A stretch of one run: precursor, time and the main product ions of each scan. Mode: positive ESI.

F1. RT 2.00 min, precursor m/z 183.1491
mass/charge | Height
---: | ---:
168.074 | 0.15
162.982 | 0.16
159.931 | 0.16
151.027 | 0.15
148.039 | 0.14
146.079 | 0.14
141.957 | 0.19
141.926 | 0.16
141.056 | 0.15
137.964 | 0.15
136.953 | 0.13
135.096 | 0.18
134.969 | 0.13
132.979 | 0.15
130.946 | 0.14
128.940 | 0.16
126.967 | 0.18
120.987 | 0.15
118.941 | 0.14
116.973 | 0.26
115.998 | 0.16
115.013 | 0.15
113.964 | 0.24
105.034 | 0.28
104.894 | 0.17
102.894 | 0.14
100.933 | 0.31
100.891 | 0.14
99.935 | 0.13
98.970 | 0.17
98.901 | 0.19
97.969 | 1.00
97.946 | 0.16
96.940 | 0.26
95.060 | 0.15
84.960 | 0.29

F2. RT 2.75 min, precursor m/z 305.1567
mass/charge | Height
---: | ---:
305.157 | 1.00
289.143 | 0.12
264.940 | 0.12
259.092 | 0.10
254.898 | 0.11
231.173 | 0.11
231.085 | 0.11
215.030 | 0.10
212.018 | 0.11
202.874 | 0.10
192.023 | 0.12
191.919 | 0.11
180.129 | 0.15
163.005 | 0.12
155.974 | 0.12
154.093 | 0.10
153.053 | 0.10
152.985 | 0.12
152.145 | 0.10
131.974 | 0.10
130.086 | 0.10
129.054 | 0.10
126.046 | 0.13
124.899 | 0.11
120.910 | 0.13
120.083 | 0.11
120.057 | 0.10
116.977 | 0.12
116.070 | 0.10
114.102 | 0.11
112.094 | 0.12
110.071 | 0.14
110.028 | 0.10
90.035 | 0.11
88.043 | 0.13
77.035 | 0.10

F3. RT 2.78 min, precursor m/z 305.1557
mass/charge | Height
---: | ---:
305.155 | 1.00
286.153 | 0.14
277.087 | 0.12
274.907 | 0.13
235.097 | 0.12
232.105 | 0.12
226.895 | 0.13
219.127 | 0.15
216.156 | 0.16
216.110 | 0.14
216.051 | 0.13
214.174 | 0.15
212.951 | 0.14
211.072 | 0.14
210.184 | 0.14
188.050 | 0.12
184.955 | 0.14
184.029 | 0.12
182.235 | 0.12
178.944 | 0.13
167.968 | 0.13
165.002 | 0.14
159.010 | 0.12
156.076 | 0.17
139.127 | 0.13
135.117 | 0.17
130.088 | 0.14
124.114 | 0.13
121.063 | 0.13
113.070 | 0.14
112.087 | 0.15
110.071 | 0.29
103.055 | 0.15
100.025 | 0.14
94.047 | 0.12
75.074 | 0.13

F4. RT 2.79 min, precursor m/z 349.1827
mass/charge | Height
---: | ---:
349.182 | 1.00
328.801 | 0.07
317.170 | 0.06
311.141 | 0.07
309.000 | 0.07
301.885 | 0.07
301.146 | 0.07
289.363 | 0.07
281.056 | 0.09
279.050 | 0.07
274.923 | 0.07
268.147 | 0.07
267.077 | 0.14
267.049 | 0.09
264.969 | 0.08
262.171 | 0.07
259.158 | 0.07
250.162 | 0.08
250.105 | 0.07
245.898 | 0.07
241.106 | 0.07
240.936 | 0.08
203.892 | 0.07
196.069 | 0.06
195.111 | 0.08
195.025 | 0.08
188.951 | 0.07
186.036 | 0.08
168.041 | 0.07
159.866 | 0.07
123.954 | 0.07
120.055 | 0.07
119.053 | 0.08
115.053 | 0.07
112.090 | 0.08
85.084 | 0.07

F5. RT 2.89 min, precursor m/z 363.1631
mass/charge | Height
---: | ---:
363.160 | 1.00
359.241 | 0.10
347.167 | 0.19
337.217 | 0.11
331.214 | 0.14
320.969 | 0.11
316.099 | 0.10
310.834 | 0.11
305.162 | 0.16
303.209 | 0.14
290.856 | 0.11
281.082 | 0.10
280.216 | 0.11
279.102 | 0.12
274.225 | 0.11
273.965 | 0.11
255.048 | 0.12
235.948 | 0.10
213.128 | 0.12
209.133 | 0.10
205.026 | 0.10
195.188 | 0.11
183.114 | 0.10
172.094 | 0.10
159.078 | 0.11
145.168 | 0.13
130.090 | 0.10
129.099 | 0.19
128.986 | 0.10
125.070 | 0.10
124.085 | 0.11
110.070 | 0.11
101.095 | 0.15
89.997 | 0.11
75.981 | 0.12
44.951 | 0.12

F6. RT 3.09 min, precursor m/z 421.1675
mass/charge | Height
---: | ---:
421.167 | 1.00
375.273 | 0.04
370.996 | 0.04
370.690 | 0.05
364.161 | 0.10
363.161 | 0.64
362.201 | 0.05
328.103 | 0.05
318.953 | 0.04
313.209 | 0.12
311.163 | 0.04
305.158 | 0.10
302.046 | 0.05
295.191 | 0.13
280.778 | 0.04
277.093 | 0.05
274.897 | 0.04
262.764 | 0.05
253.139 | 0.05
242.191 | 0.04
240.150 | 0.05
198.019 | 0.04
196.092 | 0.04
189.077 | 0.05
164.932 | 0.05
161.128 | 0.05
156.078 | 0.06
151.088 | 0.04
149.030 | 0.08
147.115 | 0.04
144.104 | 0.05
142.064 | 0.04
128.065 | 0.05
110.071 | 0.16
87.048 | 0.06
84.082 | 0.05

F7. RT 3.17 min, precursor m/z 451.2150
mass/charge | Height
---: | ---:
451.215 | 1.00
447.762 | 0.01
445.666 | 0.02
425.755 | 0.02
395.225 | 0.02
394.885 | 0.02
394.215 | 0.06
393.278 | 0.02
393.210 | 0.26
363.163 | 0.01
356.950 | 0.02
349.189 | 0.02
341.982 | 0.01
332.170 | 0.01
323.224 | 0.02
304.145 | 0.01
285.078 | 0.01
254.101 | 0.03
253.093 | 0.02
240.083 | 0.02
232.896 | 0.02
214.917 | 0.02
213.087 | 0.02
208.866 | 0.01
203.095 | 0.01
172.096 | 0.03
158.154 | 0.01
155.096 | 0.01
143.120 | 0.01
129.074 | 0.02
116.068 | 0.01
113.039 | 0.02
87.043 | 0.01
84.088 | 0.02
83.053 | 0.01
66.978 | 0.01

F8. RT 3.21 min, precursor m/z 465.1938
mass/charge | Height
---: | ---:
465.193 | 1.00
448.233 | 0.02
437.225 | 0.02
431.153 | 0.02
425.193 | 0.02
408.191 | 0.14
407.247 | 0.03
407.189 | 0.43
383.890 | 0.02
376.916 | 0.02
373.212 | 0.03
367.928 | 0.02
363.166 | 0.03
359.275 | 0.02
350.191 | 0.03
350.176 | 0.03
349.182 | 0.10
311.805 | 0.02
284.196 | 0.02
283.067 | 0.02
261.085 | 0.02
254.973 | 0.02
245.129 | 0.02
240.092 | 0.02
230.950 | 0.02
229.135 | 0.02
209.087 | 0.02
209.010 | 0.02
185.115 | 0.02
172.101 | 0.04
171.108 | 0.02
153.118 | 0.02
130.054 | 0.02
129.101 | 0.03
110.072 | 0.03
84.071 | 0.02

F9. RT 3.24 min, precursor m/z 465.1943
mass/charge | Height
---: | ---:
465.193 | 1.00
448.019 | 0.04
430.080 | 0.04
420.230 | 0.04
408.187 | 0.08
407.187 | 0.44
394.194 | 0.04
392.908 | 0.04
390.956 | 0.04
387.423 | 0.04
359.241 | 0.04
351.052 | 0.05
350.187 | 0.05
349.184 | 0.09
349.125 | 0.05
329.155 | 0.05
311.044 | 0.04
295.144 | 0.04
266.944 | 0.04
254.098 | 0.05
252.131 | 0.04
230.886 | 0.04
227.843 | 0.04
195.082 | 0.04
172.223 | 0.04
172.098 | 0.07
169.091 | 0.04
154.068 | 0.04
152.992 | 0.04
129.103 | 0.04
121.090 | 0.04
110.075 | 0.05
104.079 | 0.04
84.044 | 0.04
83.061 | 0.06
54.984 | 0.04

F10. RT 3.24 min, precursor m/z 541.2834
mass/charge | Height
---: | ---:
541.283 | 1.00
537.583 | 0.05
524.272 | 0.15
523.271 | 0.40
508.222 | 0.05
498.237 | 0.06
497.222 | 0.36
481.289 | 0.05
481.256 | 0.08
467.425 | 0.05
453.202 | 0.05
431.182 | 0.07
428.375 | 0.05
413.054 | 0.05
393.263 | 0.04
387.803 | 0.04
367.051 | 0.04
327.905 | 0.05
313.154 | 0.04
305.175 | 0.05
303.168 | 0.05
303.109 | 0.05
289.208 | 0.05
287.358 | 0.05
279.990 | 0.05
277.095 | 0.09
254.097 | 0.06
251.081 | 0.07
220.144 | 0.04
207.049 | 0.06
167.112 | 0.04
144.107 | 0.05
129.101 | 0.04
118.068 | 0.05
100.992 | 0.05
84.086 | 0.06

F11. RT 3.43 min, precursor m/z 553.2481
mass/charge | Height
---: | ---:
553.248 | 1.00
496.239 | 0.07
495.239 | 0.22
457.877 | 0.02
440.278 | 0.02
437.237 | 0.05
419.483 | 0.02
409.499 | 0.02
405.415 | 0.02
388.959 | 0.04
388.845 | 0.03
388.171 | 0.02
384.226 | 0.02
377.008 | 0.04
366.397 | 0.02
363.164 | 0.03
340.972 | 0.02
339.119 | 0.02
325.115 | 0.02
319.148 | 0.03
309.168 | 0.02
303.061 | 0.02
285.026 | 0.04
268.114 | 0.09
267.129 | 0.02
265.763 | 0.02
261.089 | 0.02
254.130 | 0.02
187.115 | 0.03
186.113 | 0.05
172.099 | 0.04
159.097 | 0.03
157.111 | 0.02
130.045 | 0.03
110.073 | 0.03
101.057 | 0.03

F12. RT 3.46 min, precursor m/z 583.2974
mass/charge | Height
---: | ---:
583.298 | 1.00
567.631 | 0.01
567.292 | 0.01
561.387 | 0.01
526.290 | 0.04
525.292 | 0.12
524.300 | 0.01
486.470 | 0.01
470.741 | 0.01
429.218 | 0.01
378.015 | 0.01
377.005 | 0.01
368.205 | 0.01
359.047 | 0.01
358.991 | 0.02
327.083 | 0.01
322.975 | 0.02
313.002 | 0.01
310.128 | 0.01
307.006 | 0.01
301.143 | 0.01
287.022 | 0.02
285.023 | 0.02
273.096 | 0.01
257.119 | 0.01
253.087 | 0.01
247.192 | 0.01
237.152 | 0.01
159.078 | 0.01
156.017 | 0.02
152.078 | 0.01
140.101 | 0.01
138.075 | 0.01
108.047 | 0.02
101.061 | 0.01
94.063 | 0.01

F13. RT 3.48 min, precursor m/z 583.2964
mass/charge | Height
---: | ---:
583.296 | 1.00
581.274 | 0.05
567.300 | 0.06
539.076 | 0.04
532.081 | 0.04
529.766 | 0.04
525.292 | 0.18
515.028 | 0.04
488.316 | 0.04
485.001 | 0.04
463.176 | 0.04
443.920 | 0.05
437.859 | 0.05
437.057 | 0.04
395.211 | 0.04
376.212 | 0.04
374.167 | 0.04
371.998 | 0.04
360.988 | 0.05
358.991 | 0.07
344.865 | 0.04
326.953 | 0.04
313.001 | 0.04
309.008 | 0.05
307.006 | 0.04
293.103 | 0.04
235.065 | 0.04
211.166 | 0.04
208.098 | 0.05
196.083 | 0.04
186.117 | 0.05
156.009 | 0.06
147.045 | 0.04
129.105 | 0.06
100.091 | 0.04
86.098 | 0.04

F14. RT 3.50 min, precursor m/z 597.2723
mass/charge | Height
---: | ---:
597.271 | 1.00
593.600 | 0.02
590.432 | 0.02
540.273 | 0.04
539.268 | 0.14
515.526 | 0.02
481.249 | 0.05
476.205 | 0.02
475.151 | 0.02
457.161 | 0.02
441.191 | 0.02
437.229 | 0.02
433.144 | 0.02
423.874 | 0.02
417.363 | 0.02
413.862 | 0.02
401.262 | 0.02
399.003 | 0.02
393.223 | 0.02
384.190 | 0.02
378.167 | 0.02
366.176 | 0.02
348.008 | 0.02
328.009 | 0.02
322.963 | 0.02
307.001 | 0.02
291.138 | 0.02
286.775 | 0.02
257.998 | 0.02
188.064 | 0.02
186.044 | 0.02
182.085 | 0.02
172.095 | 0.04
151.088 | 0.02
140.071 | 0.02
101.107 | 0.02

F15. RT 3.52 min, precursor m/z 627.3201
mass/charge | Height
---: | ---:
627.319 | 1.00
624.468 | 0.02
624.026 | 0.03
611.335 | 0.02
570.314 | 0.03
569.314 | 0.11
565.994 | 0.01
562.307 | 0.02
529.232 | 0.01
523.195 | 0.01
488.718 | 0.02
481.250 | 0.02
395.683 | 0.01
391.869 | 0.01
390.422 | 0.02
368.111 | 0.02
364.174 | 0.01
358.235 | 0.02
321.999 | 0.01
311.265 | 0.01
310.126 | 0.02
309.948 | 0.02
304.159 | 0.01
287.011 | 0.01
284.096 | 0.02
242.104 | 0.01
235.088 | 0.01
217.126 | 0.02
215.147 | 0.01
206.112 | 0.01
196.033 | 0.01
172.095 | 0.01
165.118 | 0.02
133.070 | 0.02
130.108 | 0.01
122.917 | 0.02

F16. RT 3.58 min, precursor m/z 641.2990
mass/charge | Height
---: | ---:
641.301 | 1.00
585.307 | 0.07
584.299 | 0.07
583.289 | 0.12
574.677 | 0.06
574.334 | 0.07
562.434 | 0.07
541.688 | 0.06
512.259 | 0.07
510.394 | 0.06
504.063 | 0.06
503.814 | 0.06
466.791 | 0.06
447.199 | 0.06
441.404 | 0.06
435.415 | 0.06
409.068 | 0.06
390.222 | 0.06
378.921 | 0.06
369.092 | 0.06
362.730 | 0.08
349.051 | 0.06
290.037 | 0.06
279.923 | 0.06
229.165 | 0.06
229.098 | 0.06
219.104 | 0.07
218.122 | 0.06
211.972 | 0.06
172.108 | 0.07
166.098 | 0.08
162.004 | 0.07
142.031 | 0.06
130.088 | 0.08
114.934 | 0.07
96.084 | 0.06

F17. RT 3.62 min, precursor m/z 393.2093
mass/charge | Height
---: | ---:
393.210 | 1.00
347.188 | 0.42
331.945 | 0.14
327.160 | 0.16
311.169 | 0.44
309.155 | 0.20
308.127 | 0.14
289.110 | 0.15
287.116 | 0.15
285.092 | 0.14
282.179 | 0.14
278.183 | 0.14
272.169 | 0.16
271.189 | 0.14
267.074 | 0.16
253.016 | 0.16
252.201 | 0.14
217.870 | 0.14
184.984 | 0.16
181.106 | 0.17
178.129 | 0.15
159.090 | 0.22
156.075 | 0.14
149.139 | 0.15
148.064 | 0.15
143.085 | 0.16
139.086 | 0.15
136.059 | 0.14
130.075 | 0.15
129.103 | 0.23
127.054 | 0.14
119.047 | 0.17
110.071 | 0.24
102.089 | 0.17
102.039 | 0.15
86.101 | 0.18

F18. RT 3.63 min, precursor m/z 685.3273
mass/charge | Height
---: | ---:
685.321 | 1.00
671.736 | 0.07
628.335 | 0.08
627.331 | 0.07
626.980 | 0.08
595.738 | 0.08
544.607 | 0.07
536.041 | 0.07
534.822 | 0.07
527.241 | 0.07
519.021 | 0.08
490.394 | 0.07
482.014 | 0.08
468.773 | 0.07
468.662 | 0.08
463.054 | 0.07
451.087 | 0.07
441.371 | 0.08
438.490 | 0.07
435.075 | 0.07
422.660 | 0.07
421.749 | 0.07
405.742 | 0.09
397.052 | 0.09
351.995 | 0.08
227.057 | 0.07
226.130 | 0.08
185.026 | 0.07
130.084 | 0.08
120.084 | 0.08
104.040 | 0.07
103.037 | 0.07
100.045 | 0.08
88.041 | 0.08
84.079 | 0.07
84.047 | 0.08

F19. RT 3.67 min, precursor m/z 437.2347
mass/charge | Height
---: | ---:
437.233 | 1.00
397.163 | 0.11
376.885 | 0.10
374.681 | 0.10
351.696 | 0.11
344.077 | 0.10
318.045 | 0.11
313.197 | 0.11
307.053 | 0.09
275.085 | 0.10
273.104 | 0.09
270.943 | 0.09
264.119 | 0.10
259.136 | 0.10
248.016 | 0.10
231.124 | 0.12
218.092 | 0.14
213.084 | 0.14
197.129 | 0.10
189.049 | 0.09
185.093 | 0.16
182.128 | 0.09
173.129 | 0.11
172.101 | 0.20
170.060 | 0.13
168.115 | 0.11
167.100 | 0.13
159.091 | 0.11
158.059 | 0.13
151.075 | 0.10
129.101 | 0.11
111.073 | 0.09
110.979 | 0.10
110.071 | 0.17
87.081 | 0.10
84.050 | 0.11

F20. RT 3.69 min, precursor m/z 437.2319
mass/charge | Height
---: | ---:
437.238 | 1.00
432.243 | 0.12
415.149 | 0.12
398.217 | 0.15
363.715 | 0.13
358.951 | 0.11
353.021 | 0.11
337.045 | 0.12
331.216 | 0.11
330.751 | 0.12
317.170 | 0.14
315.053 | 0.11
309.154 | 0.11
305.116 | 0.11
302.003 | 0.13
301.153 | 0.13
280.925 | 0.12
276.815 | 0.14
265.157 | 0.13
264.109 | 0.12
240.084 | 0.12
235.037 | 0.12
231.098 | 0.12
220.082 | 0.11
217.134 | 0.17
214.130 | 0.19
186.114 | 0.12
178.142 | 0.11
160.988 | 0.12
158.065 | 0.13
143.120 | 0.11
130.050 | 0.11
129.102 | 0.36
110.070 | 0.40
86.097 | 0.23
84.086 | 0.18

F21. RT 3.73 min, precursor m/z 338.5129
mass/charge | Height
---: | ---:
313.190 | 0.13
296.162 | 0.13
290.928 | 0.11
285.122 | 0.11
271.075 | 0.12
266.160 | 0.24
263.159 | 0.11
250.147 | 0.17
248.151 | 0.17
244.166 | 0.21
217.132 | 0.30
213.091 | 0.15
209.010 | 0.16
205.101 | 0.16
195.079 | 0.21
194.982 | 0.11
190.119 | 0.11
187.013 | 0.11
184.109 | 0.18
177.106 | 0.15
175.104 | 0.11
168.110 | 0.11
166.062 | 0.16
147.114 | 0.14
139.123 | 0.15
138.064 | 0.12
129.102 | 0.30
122.096 | 0.16
122.075 | 0.21
120.084 | 0.25
116.081 | 0.16
110.071 | 1.00
101.115 | 0.11
93.046 | 0.14
91.064 | 0.13
84.085 | 0.12

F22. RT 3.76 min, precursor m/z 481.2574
mass/charge | Height
---: | ---:
481.263 | 1.00
423.183 | 0.12
415.729 | 0.12
407.482 | 0.12
403.239 | 0.10
361.165 | 0.19
361.112 | 0.12
344.727 | 0.11
343.142 | 0.12
330.162 | 0.11
325.853 | 0.10
323.178 | 0.11
319.291 | 0.10
309.867 | 0.10
301.067 | 0.11
273.817 | 0.12
268.129 | 0.11
257.162 | 0.13
222.157 | 0.13
221.106 | 0.11
214.200 | 0.11
202.045 | 0.11
201.125 | 0.20
191.105 | 0.11
186.117 | 0.11
173.011 | 0.12
172.095 | 0.12
164.098 | 0.11
155.111 | 0.10
153.100 | 0.10
129.105 | 0.31
120.079 | 0.12
102.057 | 0.11
101.057 | 0.11
86.097 | 0.12
84.084 | 0.11

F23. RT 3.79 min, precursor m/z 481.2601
mass/charge | Height
---: | ---:
481.262 | 1.00
477.238 | 0.09
470.216 | 0.09
435.709 | 0.09
426.225 | 0.09
421.990 | 0.08
396.205 | 0.09
313.162 | 0.10
302.691 | 0.09
249.167 | 0.09
233.042 | 0.09
232.129 | 0.08
230.883 | 0.09
226.124 | 0.12
215.144 | 0.09
209.136 | 0.08
209.059 | 0.09
187.146 | 0.08
184.083 | 0.11
175.120 | 0.09
172.099 | 0.13
163.079 | 0.09
158.091 | 0.09
156.044 | 0.09
153.066 | 0.17
140.090 | 0.08
134.077 | 0.10
129.103 | 0.19
120.084 | 0.09
110.075 | 0.17
106.051 | 0.11
101.065 | 0.08
86.096 | 0.10
84.971 | 0.09
84.082 | 0.15
78.047 | 0.10

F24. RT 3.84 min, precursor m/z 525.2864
mass/charge | Height
---: | ---:
525.287 | 1.00
487.326 | 0.07
480.189 | 0.07
463.242 | 0.08
452.739 | 0.07
443.239 | 0.08
438.689 | 0.07
406.026 | 0.08
391.164 | 0.07
378.173 | 0.08
367.867 | 0.07
345.816 | 0.07
345.170 | 0.09
344.280 | 0.09
337.107 | 0.07
331.214 | 0.08
318.155 | 0.08
313.204 | 0.18
297.974 | 0.08
294.164 | 0.07
268.056 | 0.09
259.139 | 0.07
241.081 | 0.08
223.171 | 0.08
173.095 | 0.08
172.100 | 0.11
158.086 | 0.08
147.076 | 0.07
133.902 | 0.07
126.061 | 0.07
120.083 | 0.09
120.066 | 0.08
102.056 | 0.10
101.071 | 0.07
86.096 | 0.10
84.079 | 0.08

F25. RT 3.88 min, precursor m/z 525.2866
mass/charge | Height
---: | ---:
525.289 | 1.00
488.217 | 0.07
465.246 | 0.08
451.974 | 0.07
439.739 | 0.08
434.076 | 0.09
397.678 | 0.08
394.201 | 0.09
356.709 | 0.09
354.213 | 0.07
349.125 | 0.08
344.074 | 0.09
343.234 | 0.07
333.961 | 0.07
330.931 | 0.08
312.170 | 0.08
306.072 | 0.07
300.988 | 0.08
294.962 | 0.07
282.099 | 0.08
261.146 | 0.08
253.161 | 0.07
245.098 | 0.08
240.098 | 0.09
232.099 | 0.11
211.067 | 0.12
205.011 | 0.08
172.050 | 0.08
171.110 | 0.08
170.088 | 0.07
158.985 | 0.07
136.085 | 0.13
131.019 | 0.08
129.103 | 0.11
84.082 | 0.10
84.046 | 0.09

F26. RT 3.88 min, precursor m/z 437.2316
mass/charge | Height
---: | ---:
437.233 | 1.00
391.259 | 0.15
385.688 | 0.12
375.689 | 0.14
374.434 | 0.11
349.991 | 0.11
335.196 | 0.12
334.750 | 0.11
324.166 | 0.11
313.198 | 0.11
305.126 | 0.13
302.981 | 0.13
301.091 | 0.13
273.097 | 0.12
265.118 | 0.11
253.034 | 0.13
242.955 | 0.13
240.131 | 0.12
208.111 | 0.12
208.088 | 0.11
198.966 | 0.11
174.902 | 0.12
174.088 | 0.13
173.126 | 0.11
172.094 | 0.18
156.894 | 0.11
148.063 | 0.11
143.120 | 0.12
136.078 | 0.12
110.069 | 0.20
101.081 | 0.13
93.044 | 0.15
86.062 | 0.11
84.082 | 0.16
84.048 | 0.11
74.087 | 0.11

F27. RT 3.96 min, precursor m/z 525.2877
mass/charge | Height
---: | ---:
525.289 | 1.00
523.263 | 0.09
492.959 | 0.09
466.246 | 0.08
462.528 | 0.08
435.240 | 0.09
434.913 | 0.10
412.125 | 0.09
411.121 | 0.08
379.223 | 0.11
369.447 | 0.08
366.001 | 0.08
365.142 | 0.09
363.071 | 0.09
335.194 | 0.08
333.035 | 0.09
330.032 | 0.08
310.066 | 0.08
308.231 | 0.08
269.098 | 0.10
244.162 | 0.10
243.104 | 0.08
229.122 | 0.14
213.087 | 0.12
194.125 | 0.08
188.116 | 0.08
183.151 | 0.09
169.101 | 0.14
155.115 | 0.09
147.114 | 0.09
127.101 | 0.08
120.079 | 0.08
120.055 | 0.10
113.121 | 0.09
110.091 | 0.08
110.070 | 0.09

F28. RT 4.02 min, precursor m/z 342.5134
mass/charge | Height
---: | ---:
325.196 | 0.17
324.229 | 0.19
292.173 | 0.17
260.138 | 0.19
245.132 | 0.17
244.165 | 0.30
237.077 | 0.20
235.137 | 0.21
231.122 | 0.20
227.135 | 0.19
217.135 | 0.18
209.139 | 0.18
208.106 | 0.25
196.944 | 0.20
189.118 | 0.19
189.073 | 0.16
187.952 | 0.26
184.108 | 0.29
181.099 | 0.24
159.003 | 0.16
153.965 | 0.19
144.073 | 0.18
140.109 | 0.17
138.079 | 0.16
132.084 | 0.16
130.084 | 0.28
129.103 | 0.39
128.069 | 0.16
127.088 | 0.19
121.086 | 0.19
120.080 | 0.20
110.072 | 1.00
95.060 | 0.22
84.965 | 0.17
84.009 | 0.16
83.065 | 0.16

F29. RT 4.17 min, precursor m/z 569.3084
mass/charge | Height
---: | ---:
569.313 | 1.00
535.976 | 0.12
527.409 | 0.13
524.246 | 0.11
462.143 | 0.11
429.199 | 0.12
425.459 | 0.11
402.653 | 0.13
399.293 | 0.11
397.750 | 0.13
365.180 | 0.12
361.168 | 0.11
338.949 | 0.11
329.133 | 0.15
315.364 | 0.11
313.095 | 0.14
296.152 | 0.19
253.088 | 0.12
246.073 | 0.12
230.120 | 0.16
230.074 | 0.10
227.117 | 0.14
226.123 | 0.17
209.135 | 0.11
203.101 | 0.12
186.127 | 0.13
183.111 | 0.12
172.096 | 0.14
152.062 | 0.15
148.083 | 0.11
135.006 | 0.10
131.106 | 0.13
129.101 | 0.12
116.069 | 0.11
110.072 | 0.15
67.059 | 0.13

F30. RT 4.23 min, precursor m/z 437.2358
mass/charge | Height
---: | ---:
437.237 | 1.00
435.273 | 0.11
432.706 | 0.09
414.469 | 0.09
401.102 | 0.15
398.193 | 0.09
377.888 | 0.09
365.784 | 0.09
355.199 | 0.12
342.225 | 0.10
332.213 | 0.10
328.917 | 0.12
309.230 | 0.10
295.191 | 0.20
279.129 | 0.10
270.930 | 0.10
264.158 | 0.09
256.092 | 0.10
245.917 | 0.12
238.115 | 0.09
217.090 | 0.12
212.083 | 0.09
210.094 | 0.10
198.123 | 0.10
171.126 | 0.11
160.095 | 0.09
149.064 | 0.09
148.061 | 0.11
141.967 | 0.10
140.078 | 0.10
136.076 | 0.24
130.087 | 0.16
115.096 | 0.11
112.087 | 0.10
111.094 | 0.10
96.082 | 0.09

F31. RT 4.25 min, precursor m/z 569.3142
mass/charge | Height
---: | ---:
569.314 | 1.00
551.872 | 0.13
511.759 | 0.13
509.343 | 0.12
495.699 | 0.13
477.199 | 0.19
471.173 | 0.13
469.703 | 0.14
412.941 | 0.13
393.984 | 0.13
388.194 | 0.12
367.676 | 0.15
363.215 | 0.12
347.678 | 0.12
345.022 | 0.12
339.301 | 0.12
338.210 | 0.13
326.172 | 0.15
324.999 | 0.13
323.982 | 0.14
303.069 | 0.18
269.003 | 0.12
254.174 | 0.13
242.163 | 0.13
240.138 | 0.15
236.881 | 0.15
226.159 | 0.19
213.145 | 0.13
199.067 | 0.13
198.117 | 0.12
152.145 | 0.22
147.083 | 0.12
130.066 | 0.14
129.109 | 0.17
111.073 | 0.13
85.082 | 0.14

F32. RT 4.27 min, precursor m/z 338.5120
mass/charge | Height
---: | ---:
331.217 | 0.11
282.146 | 0.10
280.006 | 0.10
267.155 | 0.14
267.109 | 0.11
266.157 | 0.21
260.995 | 0.11
251.081 | 0.11
245.165 | 0.13
245.123 | 0.17
244.166 | 0.27
231.167 | 0.10
231.128 | 0.15
226.126 | 0.10
225.052 | 0.10
221.121 | 0.11
217.138 | 0.11
186.130 | 0.21
172.962 | 0.10
169.110 | 0.11
165.141 | 0.16
155.092 | 0.24
148.112 | 0.12
147.078 | 0.11
136.075 | 0.10
129.104 | 0.16
122.050 | 0.10
121.029 | 0.10
120.084 | 0.19
119.049 | 0.18
116.084 | 0.13
114.108 | 0.11
111.077 | 0.27
110.072 | 1.00
103.061 | 0.10
84.958 | 0.10

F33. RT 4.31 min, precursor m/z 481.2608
mass/charge | Height
---: | ---:
481.263 | 1.00
479.016 | 0.11
473.234 | 0.09
435.502 | 0.10
417.473 | 0.11
415.737 | 0.10
388.872 | 0.11
380.160 | 0.10
361.199 | 0.09
334.147 | 0.09
330.198 | 0.10
285.941 | 0.11
254.101 | 0.11
245.144 | 0.09
238.963 | 0.09
231.064 | 0.09
218.977 | 0.09
209.094 | 0.13
198.902 | 0.08
195.068 | 0.09
193.047 | 0.10
192.098 | 0.09
192.015 | 0.11
187.111 | 0.09
185.105 | 0.09
172.102 | 0.15
171.074 | 0.09
169.132 | 0.09
168.061 | 0.09
149.951 | 0.09
130.067 | 0.09
129.097 | 0.19
110.074 | 0.10
101.061 | 0.11
84.079 | 0.09
56.084 | 0.09

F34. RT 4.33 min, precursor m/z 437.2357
mass/charge | Height
---: | ---:
437.236 | 1.00
398.210 | 0.09
370.334 | 0.07
360.417 | 0.07
342.225 | 0.08
331.145 | 0.08
329.375 | 0.07
315.925 | 0.10
303.151 | 0.08
293.977 | 0.07
283.881 | 0.08
269.271 | 0.08
269.101 | 0.10
266.879 | 0.07
261.297 | 0.07
259.184 | 0.07
253.117 | 0.07
245.895 | 0.07
225.104 | 0.09
214.975 | 0.07
211.036 | 0.09
209.089 | 0.10
206.814 | 0.08
187.141 | 0.07
179.945 | 0.08
174.093 | 0.07
172.030 | 0.07
155.094 | 0.08
148.059 | 0.07
146.079 | 0.08
138.066 | 0.08
136.073 | 0.12
129.105 | 0.14
110.071 | 0.20
87.046 | 0.07
84.081 | 0.07

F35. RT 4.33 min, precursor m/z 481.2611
mass/charge | Height
---: | ---:
481.261 | 1.00
439.214 | 0.08
391.161 | 0.07
387.889 | 0.07
373.804 | 0.06
365.864 | 0.07
355.877 | 0.08
345.998 | 0.06
342.402 | 0.06
326.079 | 0.06
324.125 | 0.06
321.187 | 0.07
296.172 | 0.06
285.070 | 0.08
281.122 | 0.06
280.089 | 0.06
266.163 | 0.09
254.103 | 0.10
249.126 | 0.08
248.897 | 0.06
244.172 | 0.07
232.105 | 0.08
229.138 | 0.06
220.944 | 0.06
213.087 | 0.07
213.006 | 0.06
208.097 | 0.06
199.047 | 0.06
185.094 | 0.06
182.971 | 0.07
170.934 | 0.07
157.134 | 0.06
156.071 | 0.06
145.101 | 0.08
104.059 | 0.06
84.081 | 0.13

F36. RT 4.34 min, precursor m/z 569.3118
mass/charge | Height
---: | ---:
569.313 | 1.00
537.104 | 0.12
476.930 | 0.12
471.566 | 0.12
441.258 | 0.12
429.042 | 0.15
427.713 | 0.12
424.222 | 0.11
420.121 | 0.12
419.820 | 0.12
388.880 | 0.11
370.055 | 0.14
331.218 | 0.12
322.132 | 0.12
301.142 | 0.13
296.904 | 0.13
296.124 | 0.12
278.150 | 0.12
253.081 | 0.11
236.120 | 0.16
225.855 | 0.13
225.162 | 0.11
221.094 | 0.11
217.119 | 0.17
213.154 | 0.14
203.067 | 0.11
185.158 | 0.11
172.091 | 0.12
168.982 | 0.12
153.100 | 0.12
136.073 | 0.13
132.082 | 0.12
131.988 | 0.16
130.091 | 0.12
114.104 | 0.18
84.082 | 0.14

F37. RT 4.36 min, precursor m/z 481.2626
mass/charge | Height
---: | ---:
481.263 | 1.00
460.986 | 0.08
439.131 | 0.07
436.220 | 0.07
419.714 | 0.07
391.054 | 0.08
380.688 | 0.07
376.962 | 0.08
370.146 | 0.08
369.153 | 0.07
366.381 | 0.08
365.191 | 0.09
359.248 | 0.13
339.993 | 0.07
302.112 | 0.07
300.188 | 0.07
287.769 | 0.08
220.905 | 0.08
218.057 | 0.07
197.100 | 0.14
195.085 | 0.09
185.041 | 0.10
181.062 | 0.08
177.199 | 0.08
173.126 | 0.15
172.097 | 0.12
163.125 | 0.08
159.091 | 0.12
150.019 | 0.07
142.066 | 0.08
130.106 | 0.08
129.102 | 0.18
111.073 | 0.08
91.060 | 0.08
84.082 | 0.09
82.044 | 0.08

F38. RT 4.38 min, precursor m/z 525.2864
mass/charge | Height
---: | ---:
525.288 | 1.00
490.716 | 0.07
481.351 | 0.09
467.810 | 0.07
446.224 | 0.07
443.172 | 0.07
436.054 | 0.07
427.720 | 0.07
413.402 | 0.08
374.900 | 0.09
361.327 | 0.07
340.896 | 0.07
318.237 | 0.07
307.027 | 0.08
304.918 | 0.07
300.003 | 0.08
281.145 | 0.10
265.135 | 0.07
259.149 | 0.09
256.242 | 0.07
254.111 | 0.06
231.273 | 0.07
228.173 | 0.07
215.155 | 0.07
210.118 | 0.07
199.063 | 0.08
198.904 | 0.07
167.122 | 0.07
146.099 | 0.07
137.920 | 0.07
129.103 | 0.09
120.086 | 0.09
115.888 | 0.08
114.089 | 0.07
102.061 | 0.07
84.061 | 0.07

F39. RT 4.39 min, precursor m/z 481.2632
mass/charge | Height
---: | ---:
481.262 | 1.00
468.214 | 0.07
442.236 | 0.08
436.689 | 0.07
417.238 | 0.08
412.121 | 0.07
386.731 | 0.07
375.666 | 0.07
368.164 | 0.07
363.988 | 0.07
342.204 | 0.07
339.264 | 0.07
334.089 | 0.07
325.006 | 0.07
321.226 | 0.08
313.155 | 0.07
310.070 | 0.08
307.134 | 0.07
302.083 | 0.07
298.160 | 0.07
288.090 | 0.09
281.996 | 0.08
261.140 | 0.07
255.110 | 0.12
247.088 | 0.08
230.150 | 0.08
229.154 | 0.08
215.056 | 0.07
213.087 | 0.07
211.145 | 0.07
186.060 | 0.07
172.099 | 0.10
130.084 | 0.07
129.104 | 0.12
110.071 | 0.12
86.061 | 0.07

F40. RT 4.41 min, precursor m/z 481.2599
mass/charge | Height
---: | ---:
481.263 | 1.00
479.229 | 0.08
447.480 | 0.08
444.253 | 0.09
441.897 | 0.09
436.797 | 0.10
422.271 | 0.08
415.145 | 0.08
394.691 | 0.08
359.697 | 0.08
338.836 | 0.10
327.164 | 0.08
314.690 | 0.08
310.144 | 0.08
303.182 | 0.08
299.806 | 0.09
283.982 | 0.08
271.192 | 0.11
255.123 | 0.08
254.098 | 0.09
254.013 | 0.11
252.134 | 0.08
250.165 | 0.10
245.129 | 0.09
236.132 | 0.08
204.986 | 0.08
203.035 | 0.08
191.058 | 0.08
179.828 | 0.09
172.100 | 0.08
130.065 | 0.10
129.105 | 0.23
121.988 | 0.08
110.977 | 0.09
110.074 | 0.10
101.061 | 0.09

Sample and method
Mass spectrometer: maXis
Study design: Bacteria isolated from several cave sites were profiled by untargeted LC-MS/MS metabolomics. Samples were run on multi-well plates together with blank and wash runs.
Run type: blank
Study: Cave Bacteria Metabolic Profiling
